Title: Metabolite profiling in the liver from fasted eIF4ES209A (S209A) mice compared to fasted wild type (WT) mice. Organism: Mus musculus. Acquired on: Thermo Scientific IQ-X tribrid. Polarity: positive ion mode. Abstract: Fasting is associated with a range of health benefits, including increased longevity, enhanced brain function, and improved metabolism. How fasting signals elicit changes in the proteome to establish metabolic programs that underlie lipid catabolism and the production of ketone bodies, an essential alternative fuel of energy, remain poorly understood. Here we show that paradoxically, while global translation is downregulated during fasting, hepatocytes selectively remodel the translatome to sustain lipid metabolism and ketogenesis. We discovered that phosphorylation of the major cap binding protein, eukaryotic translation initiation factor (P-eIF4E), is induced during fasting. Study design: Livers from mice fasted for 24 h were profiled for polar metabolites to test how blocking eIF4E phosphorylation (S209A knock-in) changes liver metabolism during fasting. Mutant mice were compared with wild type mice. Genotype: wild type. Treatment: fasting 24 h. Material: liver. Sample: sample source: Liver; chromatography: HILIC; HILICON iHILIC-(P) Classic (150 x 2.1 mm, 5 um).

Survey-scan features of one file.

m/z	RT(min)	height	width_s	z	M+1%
200.056	8.68	6.5e5	8	1	7
349.055	8.70	6.9e6	9	1	10
142.027	8.70	6.5e6	9	1	2
137.046	8.70	4.0e6	9	1	5
490.074	8.70	6.7e5	8	1	13
428.038	8.73	1.1e7	8	1	11
348.071	8.73	2.2e6	15	1	10
569.057	8.73	6.5e5	8	1	14
664.173	8.75	1.2e6	8	1	26
335.074	8.75	1.1e6	8	1	10
305.146	8.91	5.9e5	9	1	10
223.075	8.96	5.9e5	9	1	7
212.095	9.04	1.8e7	19	1	7
447.068	9.04	3.3e6	6	1	12
324.060	9.04	3.0e6	9	1	11
156.077	9.04	1.5e6	20	1	9
171.113	9.04	1.3e6	22	1	10
144.982	9.04	1.0e6	50	1	7
122.081	9.04	9.5e5	20	1	5
389.133	9.04	9.0e5	8	1	14
338.145	9.04	7.4e5	9	1	16
124.087	9.04	6.7e5	83	-	-
100.112	9.04	6.3e5	8	-	-
233.150	9.06	2.2e6	6	1	10
276.156	9.06	7.3e5	6	1	15
631.150	9.14	1.0e6	9	1	26
219.005	9.14	9.7e5	8	-	-
310.114	9.14	8.6e5	8	-	-
253.118	9.14	7.6e5	6	-	-
237.016	9.14	6.7e5	8	-	-
255.101	9.16	5.9e5	8	-	-
104.114	9.19	6.5e5	15	-	-
104.107	9.22	4.5e8	15	1	0
105.110	9.22	2.7e7	11	1	2
584.089	9.22	2.7e6	8	1	21
422.037	9.22	9.0e5	9	-	-
405.010	9.24	7.2e6	9	1	11
104.104	9.27	1.7e6	15	-	-
105.110	9.32	1.7e7	8	-	-
295.150	9.34	1.7e6	8	1	12
364.066	9.37	1.2e7	9	1	10
727.123	9.37	1.2e6	8	1	27
152.057	9.37	9.4e5	9	1	5
309.166	9.37	8.1e5	8	-	-
265.112	9.47	3.0e6	14	1	11
654.186	9.53	9.9e5	8	1	28
327.597	9.55	1.5e6	8	2	23
508.004	9.58	1.9e6	11	1	12
529.973	9.58	8.6e5	11	1	26
136.062	9.60	2.6e6	13	1	5
242.642	9.68	5.4e6	9	2	25
104.107	9.71	5.8e6	6	-	-
744.084	9.74	3.2e6	9	1	26
655.171	9.79	7.3e5	8	1	26
123.055	9.81	4.7e6	80	-	-
654.062	9.81	1.5e6	9	1	21
292.103	9.92	8.7e5	8	1	12
307.084	9.97	2.1e6	8	2	24
613.160	9.99	2.2e7	9	1	26
171.113	10.04	1.4e6	150	1	9
175.144	10.07	1.5e6	9	1	7
206.152	10.10	2.0e6	11	2	22
188.116	10.17	8.7e5	11	2	16
775.213	10.17	6.5e5	9	1	34
375.225	10.20	7.4e5	8	1	17
132.102	10.27	6.9e5	12	1	6
212.095	10.30	1.3e7	108	1	7
203.151	10.30	1.2e7	13	1	8
104.071	10.30	1.6e6	116	1	4
160.076	10.30	1.5e6	20	1	11
247.167	10.30	1.0e6	136	-	-
444.033	10.30	7.1e5	8	1	12
301.153	10.46	7.8e5	9	1	11
306.076	10.51	9.8e5	9	1	10
137.071	10.67	5.2e6	11	1	7
151.626	10.69	7.2e5	9	2	15
189.160	10.82	1.2e7	13	1	10
298.188	10.88	1.6e6	21	1	12
369.251	10.90	6.5e5	13	1	20
357.251	11.01	2.2e6	11	1	17
179.129	11.01	1.2e6	11	2	17
191.139	11.06	1.6e6	11	1	8
133.097	11.09	8.1e6	14	1	5
116.071	11.09	5.3e6	14	1	5
115.087	11.09	2.0e6	14	1	4
255.098	11.19	3.3e6	14	1	11
161.129	11.35	3.5e6	14	1	7
246.181	11.69	7.3e7	11	1	12
120.102	11.69	6.5e6	28	1	5
457.270	11.69	6.1e5	11	1	23
120.102	11.82	4.3e6	11	-	-
123.055	11.82	1.7e6	11	-	-
84.081	11.88	1.3e6	5	-	-
358.202	11.95	1.8e6	14	1	14
102.091	11.95	1.8e6	17	1	5
147.113	11.98	2.0e7	14	1	7
130.086	11.98	7.4e6	13	1	6
84.081	11.98	4.4e6	6	1	5
128.071	11.98	8.7e5	16	1	6
99.092	11.98	8.2e5	14	1	5
